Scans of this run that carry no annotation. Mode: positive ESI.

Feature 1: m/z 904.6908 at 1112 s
> 231.082 21
> 233.123 7
> 289.133 9
> 291.201 5
> 347.160 8
> 349.159 4
> 405.345 5
> 407.241 4
> 886.634 10
> 887.655 100

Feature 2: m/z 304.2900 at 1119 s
> 122.042 21
> 193.079 13
> 194.084 12
> 212.193 12
> 242.196 10
> 248.109 5
> 256.226 22
> 257.187 57
> 258.199 90
> 268.177 8
> 276.303 6
> 285.197 40
> 286.201 100
> 287.166 48

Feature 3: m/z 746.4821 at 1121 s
> 184.026 56
> 291.204 4
> 561.262 11
> 599.353 54
> 605.593 68
> 617.340 100
> 655.424 53
> 673.408 22
> 703.516 4
> 711.483 53
> 728.417 20
> 729.579 39
> 746.476 8

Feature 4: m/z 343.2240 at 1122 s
> 240.214 72
> 269.180 7
> 283.207 7
> 286.223 8
> 287.160 35
> 297.227 16
> 299.304 7
> 301.252 7
> 307.286 13
> 315.164 30
> 324.270 9
> 325.204 100
> 326.236 10
> 326.964 10

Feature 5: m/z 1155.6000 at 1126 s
> 419.288 12
> 703.392 10
> 704.393 16
> 742.464 12
> 759.400 11
> 760.422 17
> 854.526 11
> 894.518 9
> 988.565 33
> 1004.563 17
> 1026.665 32
> 1044.567 57
> 1120.573 46
> 1138.614 100

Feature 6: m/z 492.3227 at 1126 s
> 157.086 26
> 184.073 13
> 195.137 23
> 233.151 8
> 267.039 10
> 303.227 9
> 324.107 18
> 365.202 12
> 373.190 18
> 380.169 17
> 385.307 50
> 386.310 100
> 403.177 26
> 456.384 20

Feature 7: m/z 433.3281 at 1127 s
> 333.228 100
> 345.242 7
> 363.221 64
> 403.320 15
> 415.321 26

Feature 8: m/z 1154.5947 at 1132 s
> 325.202 11
> 419.190 23
> 609.354 13
> 703.367 28
> 741.412 18
> 759.381 29
> 833.501 12
> 853.447 18
> 987.550 36
> 1003.528 22
> 1025.552 29
> 1043.566 64
> 1119.575 43
> 1137.599 100

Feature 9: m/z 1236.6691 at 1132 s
> 401.297 16
> 473.397 13
> 601.298 21
> 673.537 15
> 801.489 21
> 873.541 12
> 1001.583 22
> 1073.700 14
> 1129.574 17
> 1200.970 6
> 1201.743 100
> 1219.616 8

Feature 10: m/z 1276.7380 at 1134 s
> 313.214 24
> 401.248 45
> 513.385 41
> 601.411 49
> 655.428 10
> 713.535 52
> 729.501 28
> 801.505 58
> 913.656 78
> 929.499 8
> 1001.684 88
> 1113.737 100
> 1129.779 22
> 1241.786 34

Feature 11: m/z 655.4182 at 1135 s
> 184.017 33
> 255.100 29
> 259.113 18
> 298.282 9
> 401.183 9
> 436.319 6
> 455.273 21
> 563.786 6
> 581.355 11
> 599.295 46
> 601.338 13
> 637.399 100
> 638.155 20

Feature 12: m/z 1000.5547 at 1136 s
> 265.122 6
> 327.262 6
> 457.292 7
> 475.234 19
> 549.333 100
> 549.948 8
> 569.391 9
> 741.387 63
> 759.441 73
> 793.481 18
> 833.480 49
> 965.558 37
> 982.502 10
> 983.535 9

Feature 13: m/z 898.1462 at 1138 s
> 339.965 13
> 524.103 100
> 542.112 13
> 881.106 10

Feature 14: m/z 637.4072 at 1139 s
> 203.044 9
> 259.103 100
> 581.344 19

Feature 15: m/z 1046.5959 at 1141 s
> 251.196 6
> 535.321 22
> 777.514 4
> 819.500 100
> 1028.478 5
> 1029.507 16

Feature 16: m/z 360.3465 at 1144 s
> 122.119 6
> 298.289 100
> 299.177 4
> 304.268 76
> 324.285 7
> 342.300 32
> 343.226 4

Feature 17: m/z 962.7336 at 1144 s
> 231.112 22
> 233.113 6
> 289.097 12
> 291.124 5
> 347.275 8
> 349.254 5
> 405.266 6
> 407.276 4
> 944.682 6
> 945.737 100

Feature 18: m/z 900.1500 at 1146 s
> 340.034 14
> 342.039 11
> 524.141 73
> 525.123 29
> 526.126 100
> 542.101 11
> 543.119 5
> 544.160 14
> 882.950 31

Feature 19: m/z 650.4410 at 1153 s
> 184.005 36
> 307.239 41
> 632.815 7
> 633.512 100

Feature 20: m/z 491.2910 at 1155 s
> 183.079 12
> 193.141 18
> 221.113 40
> 239.152 26
> 399.207 5
> 417.230 29
> 421.309 6
> 435.241 100
> 447.321 13
> 455.338 22
> 473.278 68
> 473.974 5
> 482.587 12

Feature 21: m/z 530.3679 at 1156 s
> 201.084 4
> 255.129 17
> 313.213 26
> 389.297 9
> 459.293 21
> 513.299 100

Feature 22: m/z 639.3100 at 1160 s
> 219.174 61
> 337.023 10
> 393.085 13
> 394.089 15
> 395.091 8
> 470.121 8
> 525.179 13
> 526.183 53
> 527.186 48
> 527.300 11
> 581.242 9
> 582.246 83
> 583.248 100
> 583.361 18

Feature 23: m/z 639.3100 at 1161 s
> 581.524 18
> 582.323 100
> 583.214 45

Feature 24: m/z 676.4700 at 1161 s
> 119.085 19
> 120.089 5
> 184.073 100

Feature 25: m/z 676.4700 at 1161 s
> 184.006 40
> 313.253 6
> 513.405 7
> 529.325 7
> 545.338 11
> 546.301 56
> 547.326 68
> 564.356 18
> 585.402 15
> 602.416 39
> 603.397 100
> 641.439 33
> 658.683 20
> 659.464 93

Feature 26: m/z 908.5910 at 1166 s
> 272.255 8
> 473.345 16
> 565.486 9
> 637.583 9
> 649.478 13
> 650.526 11
> 666.524 11
> 723.453 16
> 790.678 11
> 852.576 11
> 872.626 8
> 873.604 100
> 890.559 50
> 891.694 27

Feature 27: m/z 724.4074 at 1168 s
> 361.298 29
> 364.342 100
> 457.413 5
> 626.517 8
> 632.655 7
> 637.329 7
> 668.397 6
> 675.538 11
> 688.556 5
> 689.498 8
> 690.512 17
> 692.538 6
> 706.466 44
> 707.438 26

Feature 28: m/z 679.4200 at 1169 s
> 184.062 17
> 185.047 4
> 227.187 9
> 401.242 13
> 538.578 5
> 542.373 6
> 619.483 4
> 623.385 7
> 649.338 6
> 660.812 6
> 661.582 38
> 662.456 100
> 667.883 11

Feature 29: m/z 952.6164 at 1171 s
> 423.349 9
> 641.494 10
> 722.906 12
> 771.426 12
> 797.417 11
> 805.526 10
> 837.581 9
> 891.241 20
> 896.502 26
> 906.588 13
> 917.574 60
> 923.679 10
> 934.676 100
> 935.772 82

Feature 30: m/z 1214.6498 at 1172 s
> 419.178 16
> 493.287 6
> 535.311 27
> 569.326 9
> 609.383 7
> 703.344 34
> 777.383 10
> 819.469 93
> 853.447 19
> 987.521 100
> 1061.522 5
> 1063.631 10
> 1103.608 98

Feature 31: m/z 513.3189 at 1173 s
> 183.081 7
> 191.143 6
> 201.095 24
> 209.095 27
> 255.125 42
> 265.147 11
> 313.220 100
> 341.162 12
> 401.210 60
> 457.254 12
> 494.358 8
> 495.390 38
> 496.396 23
> 504.188 7

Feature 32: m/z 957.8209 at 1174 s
> 309.242 23
> 310.224 15
> 316.392 43
> 697.543 44
> 698.607 9
> 715.576 6
> 922.569 4
> 939.618 25
> 940.648 100

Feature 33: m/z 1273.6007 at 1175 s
> 525.149 23
> 581.250 34
> 637.347 100
> 637.975 6
> 1255.741 5

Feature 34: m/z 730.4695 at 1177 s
> 183.024 6
> 255.113 51
> 313.185 72
> 401.178 5
> 455.261 71
> 513.347 100
> 583.331 5
> 641.389 6
> 713.362 24

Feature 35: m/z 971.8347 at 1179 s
> 316.285 100
> 428.788 5
> 497.315 7
> 850.863 8
> 880.206 9
> 910.639 6
> 917.411 4
> 926.229 5
> 936.329 7
> 953.647 19
> 954.735 18

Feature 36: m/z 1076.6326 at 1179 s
> 255.074 9
> 313.184 40
> 401.188 47
> 455.279 9
> 513.342 68
> 529.262 8
> 601.325 61
> 713.473 78
> 729.386 26
> 801.442 66
> 913.568 100
> 929.501 17
> 1041.639 70
> 1059.655 9

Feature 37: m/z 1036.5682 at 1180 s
> 401.204 11
> 473.272 8
> 601.345 16
> 673.425 11
> 801.434 15
> 873.519 11
> 929.527 8
> 1001.565 100
> 1019.642 5

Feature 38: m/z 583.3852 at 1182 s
> 219.174 100
> 527.186 15

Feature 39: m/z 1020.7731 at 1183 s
> 231.108 18
> 233.134 5
> 289.179 14
> 291.174 8
> 347.339 10
> 349.281 5
> 405.340 5
> 407.287 4
> 463.286 5
> 1002.607 10
> 1003.765 100

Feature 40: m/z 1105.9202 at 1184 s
> 513.425 8
> 820.003 5
> 830.359 5
> 863.702 4
> 868.540 5
> 1017.999 4
> 1088.395 100
> 1089.470 28
> 1097.197 5

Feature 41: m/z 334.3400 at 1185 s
> 91.054 56
> 92.058 27
> 240.269 42
> 241.272 100
> 242.275 8
> 334.338 73

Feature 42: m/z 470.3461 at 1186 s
> 270.256 46
> 288.194 7
> 384.083 6
> 414.128 14
> 452.338 100
> 453.328 8
> 470.342 38

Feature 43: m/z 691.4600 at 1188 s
> 357.152 6
> 506.375 5
> 544.351 10
> 561.361 18
> 562.321 45
> 570.130 19
> 600.410 20
> 617.285 11
> 618.367 49
> 638.632 6
> 656.514 7
> 673.379 14
> 674.343 25
> 682.575 100

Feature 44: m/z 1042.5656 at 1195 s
> 289.109 19
> 493.245 53
> 573.341 17
> 777.438 100
> 857.463 35
> 909.532 6
> 927.571 8
> 1024.756 6
> 1025.604 13

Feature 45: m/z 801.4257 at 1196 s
> 184.065 12
> 201.081 26
> 255.107 20
> 283.280 16
> 284.265 16
> 401.191 89
> 455.254 19
> 601.370 54
> 616.617 15
> 655.451 24
> 729.374 35
> 783.548 100
> 784.542 86
> 789.588 20

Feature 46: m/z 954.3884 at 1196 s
> 149.023 100
> 199.075 39
> 217.086 30
> 235.096 81
> 303.157 13
> 383.112 93
> 401.121 38
> 469.185 40
> 537.246 5
> 617.206 14
> 703.275 4
> 851.284 20
> 937.358 11

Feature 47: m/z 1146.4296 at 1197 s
> 149.023 100
> 193.049 44
> 199.075 42
> 217.086 35
> 235.096 71
> 341.064 10
> 359.075 24
> 383.111 35
> 401.122 44
> 427.139 27
> 469.186 19
> 575.158 16
> 617.203 6
> 661.226 14

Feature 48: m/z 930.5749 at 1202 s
> 201.019 4
> 255.083 52
> 313.187 68
> 401.166 14
> 455.247 81
> 513.354 98
> 583.304 4
> 601.310 5
> 655.383 77
> 713.446 100
> 783.427 10
> 841.501 10
> 913.556 11

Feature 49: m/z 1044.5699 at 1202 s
> 289.263 13
> 290.134 12
> 493.336 30
> 494.280 36
> 495.322 20
> 574.458 14
> 575.407 11
> 777.575 12
> 778.457 67
> 779.527 100
> 858.561 12
> 859.613 38
> 1026.658 12
> 1027.703 22

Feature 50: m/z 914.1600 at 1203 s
> 339.976 15
> 341.068 4
> 341.994 8
> 538.133 88
> 539.158 26
> 540.132 100
> 540.814 6
> 556.141 17
> 557.300 5
> 558.205 15
> 896.968 48
> 897.641 7

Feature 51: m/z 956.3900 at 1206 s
> 149.023 100
> 150.026 23
> 199.075 23
> 200.079 10
> 217.086 20
> 218.089 13
> 235.096 35
> 236.100 10
> 383.112 12
> 384.117 17
> 385.116 7
> 401.122 24
> 402.125 19
> 403.127 18

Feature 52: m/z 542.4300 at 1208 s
> 149.078 5
> 195.100 56
> 196.101 39
> 197.115 5
> 281.145 89
> 282.140 100
> 283.130 17
> 358.214 25
> 359.220 39
> 360.221 9
> 493.435 9
> 523.477 10
> 524.461 5
> 542.427 49

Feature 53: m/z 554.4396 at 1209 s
> 295.132 76
> 354.203 7
> 372.199 100
> 413.251 9
> 506.427 5
> 510.413 6
> 536.497 24
> 537.410 9
> 554.437 64

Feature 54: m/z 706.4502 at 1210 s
> 184.027 100
> 495.406 8
> 513.379 8
> 521.213 15
> 559.373 9
> 565.530 7
> 577.250 46
> 615.454 11
> 633.492 11
> 670.635 5
> 671.505 12
> 674.354 4
> 688.500 39
> 689.460 25

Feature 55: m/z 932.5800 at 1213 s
> 255.122 25
> 313.200 40
> 314.236 35
> 402.201 21
> 456.287 26
> 457.277 20
> 513.369 33
> 514.375 55
> 515.383 47
> 656.410 29
> 657.433 45
> 714.500 47
> 715.495 100
> 843.553 32

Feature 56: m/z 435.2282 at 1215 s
> 305.076 4
> 323.081 18
> 361.164 25
> 379.169 100
> 417.248 13

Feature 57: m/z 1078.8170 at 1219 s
> 231.141 17
> 233.184 12
> 289.214 30
> 291.224 12
> 347.227 14
> 405.405 8
> 407.285 14
> 463.347 8
> 465.370 14
> 715.651 10
> 803.489 8
> 1043.733 17
> 1060.903 21
> 1061.854 100

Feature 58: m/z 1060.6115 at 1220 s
> 265.210 6
> 327.229 6
> 493.297 6
> 535.327 26
> 549.451 33
> 819.474 100
> 833.503 93
> 1025.609 5
> 1042.727 10
> 1043.708 15

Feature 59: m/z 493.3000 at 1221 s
> 184.065 11
> 324.191 5
> 325.156 5
> 380.168 5
> 381.182 5
> 435.250 4
> 436.254 41
> 437.255 100
> 475.361 12
> 476.318 10

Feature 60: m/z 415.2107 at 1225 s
> 119.060 100
> 126.990 7
> 133.025 6
> 277.072 8
> 295.082 26
> 397.290 12

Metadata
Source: Homo sapiens
MS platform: LTQ Orbitrap Velos
Study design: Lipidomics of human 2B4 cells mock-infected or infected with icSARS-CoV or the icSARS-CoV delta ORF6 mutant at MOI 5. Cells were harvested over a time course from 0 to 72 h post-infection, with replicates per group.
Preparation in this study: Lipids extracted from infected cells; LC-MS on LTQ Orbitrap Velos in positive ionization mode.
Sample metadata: method: lipidomics, positive ionization, LTQ Orbitrap Velos; treatment: icSARS-CoV infection; material: cells; time: 48 h post-infection; dose: MOI 5; strain: 2B4
Dataset: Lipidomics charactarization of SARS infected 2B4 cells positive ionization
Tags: proteomics
